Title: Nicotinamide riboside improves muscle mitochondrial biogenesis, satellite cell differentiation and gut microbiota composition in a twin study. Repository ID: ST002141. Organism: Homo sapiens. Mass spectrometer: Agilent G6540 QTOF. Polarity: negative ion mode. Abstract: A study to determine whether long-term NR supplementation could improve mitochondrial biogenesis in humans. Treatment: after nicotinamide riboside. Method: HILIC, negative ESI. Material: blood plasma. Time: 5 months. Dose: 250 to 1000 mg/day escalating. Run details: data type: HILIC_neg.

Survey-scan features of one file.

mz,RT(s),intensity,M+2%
490.998,73,1.2e3,-
557.319,73,9.2e2,-
588.997,73,9.2e2,-
611.002,73,8.2e2,-
366.994,73,8.0e2,-
1035.662,73,1.0e3,-
488.993,73,9.0e2,-
244.990,74,1.3e3,-
550.996,74,1.2e3,-
302.989,74,8.6e2,-
296.998,74,1.1e3,-
348.998,74,1.0e3,-
696.999,74,9.8e2,-
779.007,74,8.4e2,-
833.002,75,9.3e2,-
456.997,76,1.3e3,-
360.993,76,1.2e3,-
396.996,76,9.2e2,-
430.992,76,1.1e3,-
640.998,76,9.4e2,-
719.012,76,8.5e2,-
647.007,76,8.5e2,-
428.997,77,1.1e3,-
558.326,77,9.8e2,-
607.004,77,9.1e2,-
484.736,77,1.2e3,-
544.996,77,1.0e3,-
256.987,77,1.0e3,-
304.997,77,9.4e2,-
410.996,77,9.1e2,-
671.005,77,9.1e2,-
675.001,77,8.4e2,-
585.000,78,1.2e3,-
336.993,78,1.2e3,-
970.477,78,1.1e3,-
338.998,78,1.1e3,-
373.002,78,1.0e3,-
617.007,78,1.0e3,-
586.316,78,9.9e2,-
556.317,78,9.9e2,-
454.996,78,9.3e2,-
238.995,78,8.2e2,-
673.000,79,1.0e3,-
592.995,79,9.5e2,-
825.011,79,8.8e2,-
837.003,79,8.5e2,-
521.001,79,1.2e3,-
352.992,79,1.1e3,-
354.992,79,1.1e3,-
632.320,79,1.1e3,-
330.996,79,9.0e2,-
581.001,79,8.7e2,-
444.998,79,8.5e2,-
537.000,80,1.1e3,-
701.006,80,9.1e2,-
843.011,80,8.4e2,-
388.998,81,1.2e3,-
506.992,81,1.1e3,-
415.004,81,9.6e2,-
556.991,81,9.4e2,-
695.002,81,8.9e2,-
1554.998,81,8.7e2,-
774.997,81,8.6e2,-
366.999,81,8.5e2,-
743.010,81,8.5e2,-
777.006,81,8.1e2,-
813.005,81,8.1e2,-
488.997,81,1.1e3,-
348.996,81,9.7e2,-
404.995,81,9.7e2,-
1103.650,81,8.2e2,-
484.996,82,1.2e3,-
473.000,82,1.1e3,-
565.002,82,1.1e3,-
587.006,82,1.0e3,-
346.995,82,9.7e2,-
609.001,82,9.1e2,-
447.000,82,8.9e2,-
362.996,82,8.6e2,-
370.995,82,1.1e3,-
711.010,82,1.1e3,-
302.992,82,1.0e3,-
492.998,82,9.1e2,-
236.983,82,8.6e2,-
462.990,82,8.4e2,-
596.357,83,1.2e3,-
101.025,83,9.9e2,-
599.000,83,9.9e2,-
418.989,84,9.1e2,-
414.997,84,1.0e3,-
583.000,84,1.0e3,-
524.996,84,9.3e2,-
460.997,84,9.2e2,-
254.988,84,8.9e2,-
516.994,85,1.2e3,-
620.999,85,1.1e3,-
486.999,85,1.1e3,-
606.301,85,1.1e3,-
513.005,85,9.9e2,-
607.003,85,8.7e2,-
